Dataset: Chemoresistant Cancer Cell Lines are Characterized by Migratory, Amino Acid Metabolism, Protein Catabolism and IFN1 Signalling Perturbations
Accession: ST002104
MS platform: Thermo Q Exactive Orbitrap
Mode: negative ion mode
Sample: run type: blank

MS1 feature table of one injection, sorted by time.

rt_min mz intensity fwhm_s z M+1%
27.02 407.6562 3.1e5 6 - -
27.02 236.1054 1.9e5 9 - -
27.02 138.0307 1.8e5 8 - -
27.02 292.8908 1.6e5 6 - -
27.02 562.8560 1.5e5 4 - -
27.02 496.5898 1.4e5 5 - -
27.02 200.9859 1.1e5 6 - -
27.02 318.9044 1.1e5 6 - -
27.04 490.5955 4.3e5 6 - -
27.04 139.0068 3.5e5 9 - -
27.04 121.0293 3.4e5 14 - -
27.04 98.0245 3.2e5 9 - -
27.04 111.0198 2.7e5 8 - -
27.04 178.8148 2.0e5 6 - -
27.04 180.0333 1.9e5 7 - -
27.04 342.1341 1.7e5 7 - -
27.04 474.8418 1.7e5 6 - -
27.04 277.1438 1.4e5 11 - -
27.04 396.8643 1.3e5 5 - -
27.04 96.0089 1.2e5 7 - -
27.05 307.7606 7.5e5 7 - -
27.05 157.1231 5.5e5 8 1 13
27.05 113.0354 4.6e5 7 - -
27.05 136.0514 4.5e5 11 - -
27.05 196.8528 3.5e5 7 - -
27.05 99.0197 3.4e5 4 - -
27.05 414.8751 3.3e5 6 - -
27.05 107.0248 2.6e5 6 - -
27.05 97.0404 2.6e5 9 - -
27.05 125.0353 2.6e5 10 - -
27.05 122.0358 2.4e5 15 - -
27.05 108.0200 2.4e5 5 - -
27.05 140.0463 2.0e5 10 - -
27.05 121.0405 1.9e5 19 - -
27.05 149.0604 1.9e5 7 - -
27.05 137.0354 1.8e5 10 - -
27.05 95.0248 1.8e5 12 - -
27.05 100.0038 1.8e5 10 - -
27.05 583.5248 1.8e5 5 - -
27.05 152.0462 1.7e5 9 - -
27.05 581.5256 1.7e5 6 - -
27.05 488.5976 1.7e5 6 - -
27.05 92.0252 1.5e5 12 - -
27.05 236.0951 1.5e5 6 - -
27.05 311.2222 1.4e5 9 - -
27.05 253.9233 1.3e5 5 - -
27.05 170.1309 1.3e5 7 - -
27.05 129.0302 1.2e5 9 - -
27.05 213.7835 1.2e5 5 - -
27.05 86.0245 1.1e5 7 - -
27.05 123.0197 1.1e5 8 - -
27.05 177.0917 1.1e5 17 - -
27.05 141.0302 1.1e5 10 - -
27.05 285.2065 1.1e5 11 - -
27.05 579.5279 1.0e5 7 - -
27.05 154.0619 1.0e5 10 - -
27.05 110.0244 1.0e5 8 - -
27.05 215.7811 1.0e5 5 - -
27.07 348.9114 8.7e5 5 1 15
27.07 336.8977 7.8e5 7 1 30
27.07 234.9131 7.5e5 6 - -
27.07 483.6278 7.4e5 4 - -
27.07 185.1542 7.0e5 6 - -
27.07 390.6992 6.8e5 7 - -
27.07 330.9007 6.1e5 5 - -
27.07 426.8885 5.7e5 5 - -
27.07 109.0405 5.5e5 12 - -
27.07 481.6299 5.3e5 6 - -
27.07 396.6931 5.1e5 7 - -
27.07 258.9205 5.1e5 6 - -
27.07 194.8552 4.8e5 7 - -
27.07 485.6257 3.3e5 7 - -
27.07 270.9344 2.9e5 6 - -
27.07 312.8890 2.7e5 5 - -
27.07 479.6315 2.3e5 9 - -
27.07 134.9728 2.2e5 6 - -
27.07 175.9460 2.1e5 5 - -
27.07 294.1342 2.1e5 7 - -
27.07 570.5621 1.9e5 5 - -
27.07 313.2383 1.7e5 7 - -
27.07 574.5580 1.7e5 5 - -
27.07 215.1645 1.7e5 6 - -
27.07 434.8740 1.6e5 5 - -
27.07 121.0516 1.5e5 9 - -
27.07 249.0317 1.5e5 7 - -
27.07 177.1386 1.4e5 5 - -
27.07 229.1805 1.2e5 6 - -
27.07 115.0509 1.2e5 7 - -
27.07 214.9261 1.2e5 9 - -
27.07 221.8731 1.1e5 6 - -
27.09 276.9311 6.9e5 6 - -
27.09 154.9595 4.1e5 14 - -
27.09 356.8973 3.6e5 6 - -
27.09 104.9278 3.3e5 10 - -
27.09 198.9542 3.1e5 10 - -
27.09 255.1963 2.8e5 28 - -
27.09 372.9135 2.4e5 7 - -
27.09 241.1804 2.4e5 13 - -
27.09 572.5612 2.3e5 5 - -
27.09 251.9466 2.3e5 8 - -
27.09 314.8800 2.1e5 6 - -
27.09 232.9364 2.0e5 9 - -
27.09 335.9017 2.0e5 6 - -
27.09 338.8873 2.0e5 6 - -
27.09 127.9478 1.8e5 10 - -
27.09 140.9859 1.7e5 6 - -
27.09 486.8680 1.6e5 4 - -
27.09 275.9346 1.5e5 6 - -
27.09 182.9050 1.4e5 6 - -
27.09 214.9388 1.3e5 6 - -
27.09 150.9157 1.3e5 8 - -
27.09 257.9243 1.2e5 6 - -
27.09 184.8942 1.1e5 6 - -
27.09 277.9307 1.1e5 5 - -
27.09 260.9092 1.1e5 6 - -
27.10 254.9120 4.7e5 6 - -
27.10 155.9967 3.9e5 7 - -
27.10 288.0570 3.4e5 6 - -
27.10 138.9702 2.8e5 7 - -
27.10 104.9998 2.4e5 7 - -
27.10 278.9196 2.3e5 7 - -
27.10 563.5945 2.0e5 14 - -
27.10 138.9873 2.0e5 6 - -
27.10 123.9461 1.9e5 14 - -
27.10 200.9429 1.8e5 10 - -
27.10 106.9261 1.6e5 8 - -
27.10 386.0336 1.6e5 6 - -
27.10 127.0509 1.5e5 8 - -
27.10 358.8869 1.4e5 6 - -
27.10 124.0513 1.4e5 7 - -
27.10 110.0356 1.3e5 11 - -
27.10 163.0622 1.1e5 9 - -
27.10 384.7340 1.0e5 5 - -
27.12 191.0193 6.8e5 18 - -
27.12 148.9176 2.4e5 12 - -
27.12 330.9157 2.4e5 10 - -
27.12 166.0598 1.8e5 8 - -
27.12 134.0358 1.6e5 11 - -
27.12 111.0561 1.5e5 9 - -
27.13 176.9355 3.6e5 11 - -
27.13 306.0763 2.2e5 20 - -
27.13 312.9036 2.1e5 8 - -
27.13 185.6070 1.3e5 9 - -
27.13 216.9279 1.3e5 12 - -
27.13 239.1396 1.2e5 8 - -
27.15 106.0408 8.1e5 8 - -
27.15 410.8798 2.9e5 6 - -
27.15 148.0513 1.9e5 9 - -
27.15 114.9445 1.7e5 14 - -
27.15 118.9513 1.3e5 13 - -
27.15 132.0565 1.2e5 7 - -
27.15 374.7311 1.2e5 6 - -
27.15 627.2812 1.2e5 5 - -
27.15 146.0537 1.1e5 6 - -
27.15 91.0299 1.1e5 11 - -
27.16 234.9255 2.3e5 9 - -
27.16 114.9500 1.6e5 7 - -
27.16 309.0600 1.3e5 8 - -
27.16 246.1495 1.1e5 5 - -
27.18 132.9291 7.5e5 38 - -
27.18 98.9737 1.1e5 17 - -
27.19 247.1365 1.2e5 13 - -
27.19 101.0605 1.1e5 15 - -
27.21 168.0498 5.9e5 40 - -
27.21 230.1544 3.1e5 17 - -
27.21 176.0714 1.7e5 325 - -
27.21 377.1412 1.2e5 12 - -
27.22 167.0576 7.2e5 27 - -
27.24 201.1760 2.5e5 13 - -
27.24 183.0121 1.5e5 8 - -
27.24 571.2856 1.3e5 10 - -
27.25 156.9485 6.1e5 18 - -
27.25 298.7956 3.6e5 24 - -
27.25 381.2286 2.2e5 34 - -
27.25 213.9634 2.1e5 18 - -
27.25 154.9719 1.9e5 15 - -
27.25 762.5112 1.5e5 6 - -
27.25 123.9884 1.1e5 11 - -
27.27 561.5971 2.1e5 14 - -
27.27 806.5375 1.6e5 5 - -
27.27 211.1697 1.4e5 5 - -
27.28 271.0954 2.6e5 31 - -
27.28 115.9331 2.6e5 26 - -
27.28 206.0461 1.4e5 8 - -
27.30 120.9721 6.3e5 25 - -
27.30 250.0361 2.4e5 24 - -
27.30 209.1544 1.6e5 16 - -
27.31 269.2118 8.2e5 25 1 20
27.31 137.0241 5.7e5 17 - -
27.31 323.1369 2.7e5 26 - -
27.31 138.9826 2.4e5 32 - -
27.31 287.2416 2.4e5 32 - -
27.31 497.3345 2.1e5 19 - -
27.31 298.1892 1.8e5 16 - -
27.31 174.9590 1.6e5 15 - -
27.31 87.0449 1.5e5 23 - -
27.31 136.9426 1.3e5 7 - -
27.33 488.8757 3.4e5 29 - -
27.33 227.2245 2.6e5 9 - -
27.33 315.2532 2.1e5 16 - -
27.33 301.2377 1.9e5 7 - -
27.33 313.2374 1.5e5 5 - -
27.35 138.0194 4.2e5 19 - -
27.35 314.2695 3.1e5 19 - -
27.35 179.0710 2.3e5 22 - -
27.35 157.0866 1.8e5 27 - -
27.36 492.8697 6.0e5 26 - -
27.36 199.1337 3.1e5 97 - -
27.36 222.1579 2.3e5 27 - -
27.36 238.1275 1.9e5 13 - -
27.36 293.8039 1.8e5 16 - -
27.36 199.1799 1.7e5 6 - -
27.36 154.9421 1.6e5 14 - -
27.36 170.1182 1.6e5 12 - -
27.38 220.1463 7.3e5 27 - -
27.38 144.0483 4.8e5 26 - -
27.38 243.1959 4.6e5 21 - -
27.38 230.1756 3.9e5 19 - -
27.38 271.1658 2.8e5 18 - -
27.38 494.8674 2.7e5 23 - -
27.38 258.2067 2.5e5 24 - -
27.38 289.1591 2.3e5 15 - -
27.38 148.9522 1.7e5 22 - -
27.39 490.8738 6.5e5 24 - -
27.39 618.3888 3.8e5 23 - -
27.39 495.3222 3.0e5 23 - -
27.39 295.2635 3.0e5 28 - -
27.39 251.1646 2.7e5 24 - -
27.39 391.2956 2.4e5 24 - -
27.39 257.2117 2.4e5 29 - -
27.39 453.2994 2.1e5 9 - -
27.39 96.9727 1.9e5 7 - -
27.39 116.9298 1.8e5 5 - -
27.41 271.2275 6.9e5 28 - -
27.41 299.2587 5.9e5 14 - -
27.41 382.2056 5.2e5 27 - -
27.41 283.2282 5.2e5 24 - -
27.41 888.5819 4.7e5 9 - -
27.41 133.0656 4.4e5 15 - -
27.41 91.0219 4.4e5 35 - -
27.41 398.2289 3.5e5 26 - -
27.41 191.1105 3.3e5 14 - -
27.41 213.1603 2.7e5 21 - -
27.41 285.2431 2.5e5 23 - -
27.41 207.0118 2.3e5 27 - -
27.41 298.2465 1.9e5 21 - -
27.41 561.5963 1.9e5 10 - -
27.41 442.2184 1.3e5 6 - -
27.41 211.1701 1.2e5 6 - -
27.42 472.6646 7.3e5 17 - -
27.42 441.2517 7.1e5 21 - -
27.42 267.2324 6.7e5 29 - -
27.42 225.1838 6.1e5 31 - -
27.42 220.1701 2.3e5 12 - -
27.42 92.0674 1.3e5 29 - -
27.44 474.6620 7.3e5 10 - -
27.44 738.5115 6.2e5 28 - -
27.44 311.1682 5.7e5 28 - -
27.44 145.1231 4.8e5 17 - -
27.44 387.7279 4.1e5 19 - -
27.44 482.3291 4.0e5 17 - -
27.44 239.0668 3.8e5 20 - -
27.44 662.4155 3.7e5 30 - -
27.44 325.1838 3.4e5 11 - -
27.44 135.9448 3.4e5 20 - -
27.44 328.1546 1.9e5 21 - -
27.44 274.1806 1.7e5 10 - -
27.44 222.1132 1.7e5 9 - -
27.45 253.2167 6.2e5 31 - -
27.45 160.0765 6.1e5 19 - -
27.45 279.2323 5.4e5 29 - -
27.45 485.2778 4.7e5 25 - -
27.45 276.1963 4.3e5 26 - -
27.45 212.0747 4.3e5 15 - -
27.45 476.6603 3.9e5 18 - -
27.45 470.6658 3.6e5 14 - -
27.45 647.3962 3.2e5 7 - -
27.45 233.1542 2.8e5 29 - -
27.45 171.1024 2.4e5 32 - -
27.45 763.5066 2.3e5 10 - -
27.45 425.2566 2.2e5 15 - -
27.45 258.1703 2.1e5 7 - -
27.45 205.1594 2.1e5 27 - -
27.45 339.1992 1.8e5 17 - -
27.45 112.8329 1.2e5 21 - -
27.47 310.1769 4.9e5 26 - -
27.47 454.3365 4.2e5 15 - -
27.47 337.2047 3.9e5 10 - -
27.47 239.2011 3.5e5 31 - -
27.47 799.4733 2.5e5 18 - -
27.47 118.0088 2.3e5 30 - -
27.47 287.1781 2.0e5 22 - -
27.47 893.5867 1.8e5 6 - -
27.48 151.0397 8.8e5 18 - -
27.48 742.5051 8.1e5 25 - -
27.48 287.1607 6.7e5 29 - -
27.48 250.1443 5.9e5 22 - -
27.48 261.1370 5.3e5 20 - -
27.48 270.2515 4.1e5 21 - -
27.48 311.2586 3.9e5 15 - -
27.48 227.1778 3.2e5 22 - -
27.48 849.5597 2.8e5 20 1 49
27.48 889.5860 2.3e5 11 - -
27.48 115.0398 1.7e5 41 - -
27.48 529.3047 1.7e5 23 - -
27.50 718.4852 7.6e5 24 - -
27.50 473.3100 5.2e5 34 1 45
27.50 513.8301 4.3e5 22 - -
27.50 329.2876 4.1e5 29 - -
27.50 677.4491 3.2e5 11 - -
27.50 220.1344 3.1e5 14 - -
27.50 745.5126 2.7e5 20 - -
27.50 225.2032 2.3e5 11 - -
27.51 227.1660 5.9e5 32 - -
27.51 805.5339 5.1e5 32 1 72
27.51 965.6614 4.0e5 31 - -
27.51 185.1053 3.9e5 37 - -
27.51 225.1236 2.7e5 15 - -
27.51 713.4721 2.4e5 16 - -
27.51 207.1496 2.4e5 32 - -
27.51 293.1939 2.2e5 24 - -
27.51 227.2443 1.9e5 11 - -
27.51 272.2309 1.7e5 4 - -
27.51 181.0865 1.6e5 6 - -
27.53 297.1524 3.0e5 22 - -
27.53 121.0293 2.3e5 16 - -
27.53 159.0844 2.0e5 17 - -
27.53 678.4368 1.8e5 10 - -
27.54 699.4768 3.1e5 27 - -
27.54 225.1789 2.5e5 19 - -
27.54 307.7606 2.1e5 10 - -
27.56 761.5028 6.5e5 26 1 55
27.56 106.0408 3.9e5 11 - -
27.56 966.6652 2.5e5 26 - -
27.56 176.0712 1.4e5 5 - -
27.56 173.0453 1.1e5 22 - -
27.57 308.7961 4.5e5 18 - -
27.57 678.5583 1.8e5 8 - -
27.59 310.7941 7.0e5 17 - -
27.59 371.2179 2.9e5 78 - -
27.59 312.7925 2.8e5 15 - -
27.59 719.4861 2.3e5 31 - -
27.59 267.1427 2.2e5 28 - -
27.59 397.7282 2.1e5 13 - -
27.60 287.7972 8.5e5 20 - -
27.60 372.7330 3.8e5 17 - -
27.60 463.6636 3.5e5 6 - -
27.60 394.6953 3.4e5 18 - -
27.60 238.1081 3.3e5 49 - -
27.60 399.7263 3.3e5 13 - -
27.60 481.6283 2.0e5 7 - -
27.60 461.6660 1.9e5 7 - -
27.60 396.6934 1.5e5 12 - -
27.60 488.6596 1.5e5 9 - -
27.62 232.0433 5.1e5 14 - -
27.62 223.8598 3.5e5 17 - -
27.62 451.2632 3.2e5 21 - -
27.62 465.6622 3.1e5 10 - -
27.62 483.6281 2.1e5 8 - -
27.62 272.2307 1.2e5 5 - -
27.62 485.6256 1.0e5 6 - -
27.63 376.7292 3.8e5 18 - -
27.63 115.0762 1.9e5 36 - -
27.63 218.8277 1.6e5 16 - -
27.63 589.1977 1.5e5 14 - -
27.63 153.0374 1.5e5 9 - -
27.63 467.6589 1.3e5 5 - -
27.63 221.0819 1.1e5 9 - -
27.65 451.2773 2.1e5 7 - -
27.65 87.0451 1.3e5 10 - -
27.65 225.1305 1.2e5 5 - -
27.65 108.0214 1.2e5 19 - -
27.66 585.2025 2.8e5 13 - -
27.66 250.0361 1.7e5 32 - -
27.66 101.0605 1.2e5 40 - -
27.66 106.9498 1.1e5 9 - -
27.66 741.4326 1.1e5 7 - -
27.68 136.8626 7.2e5 14 - -
27.68 587.1999 3.7e5 14 1 26
27.68 563.5593 2.7e5 17 - -
27.68 154.0870 1.9e5 47 - -
27.69 106.0408 4.8e5 4 - -
27.69 535.3097 4.1e5 30 - -
27.69 561.5610 2.4e5 20 - -
27.69 677.4496 1.8e5 9 - -
27.71 236.7583 2.4e5 12 - -
27.71 893.5856 1.2e5 8 - -
27.71 146.0538 1.2e5 16 - -
27.73 762.4838 2.2e5 5 - -
27.74 591.3422 3.0e5 20 - -
27.74 565.5580 2.5e5 12 - -
27.74 474.3126 1.6e5 12 - -
27.74 399.6649 1.4e5 20 - -
27.74 477.6606 1.2e5 23 - -
27.76 227.7930 4.4e5 38 - -
27.76 559.5641 1.3e5 11 - -
27.76 326.7892 1.2e5 16 - -
27.77 143.0346 2.1e5 44 - -
27.77 183.0810 1.0e5 14 - -
27.79 234.7610 6.6e5 12 - -
